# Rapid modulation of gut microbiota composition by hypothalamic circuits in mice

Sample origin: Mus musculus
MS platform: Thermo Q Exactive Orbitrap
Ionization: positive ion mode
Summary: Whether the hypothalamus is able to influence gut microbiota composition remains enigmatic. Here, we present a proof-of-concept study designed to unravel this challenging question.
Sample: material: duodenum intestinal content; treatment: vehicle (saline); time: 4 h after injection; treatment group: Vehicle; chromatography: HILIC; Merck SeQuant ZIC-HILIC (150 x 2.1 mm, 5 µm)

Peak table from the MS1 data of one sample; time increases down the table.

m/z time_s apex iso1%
243.1336 180 1.9e5 -
406.1703 180 1.8e5 -
263.0693 180 1.6e5 -
343.1971 180 1.3e5 -
108.0807 180 6.7e4 -
317.1890 180 4.6e4 -
208.0603 183 1.2e6 -
210.1487 183 4.6e5 -
375.1293 183 1.0e5 -
360.3619 187 1.2e6 -
137.0457 187 1.1e6 6
283.1032 187 4.4e5 -
91.0520 187 4.3e5 -
247.1286 187 1.4e5 -
504.2622 187 1.4e5 -
211.1076 187 1.0e5 -
222.0794 187 8.0e4 -
103.0946 187 6.1e4 -
83.0623 190 1.2e6 10
514.2830 190 1.2e6 31
496.2719 190 1.0e6 30
76.0736 190 9.3e5 -
84.0574 190 7.1e5 5
60.0447 190 4.2e5 -
83.0637 190 3.7e5 -
633.3558 190 2.1e5 -
616.3290 190 1.6e5 -
143.0815 190 1.6e5 -
81.0472 190 1.2e5 -
91.0500 190 1.0e5 -
308.2209 190 8.3e4 -
68.0496 190 5.2e4 -
199.0794 190 3.9e4 -
131.1177 190 3.3e4 -
375.1869 193 9.5e5 13
276.2684 193 9.0e5 -
157.0971 193 2.1e5 -
174.1236 193 2.1e5 -
288.1549 193 1.9e5 -
496.3087 193 1.6e5 -
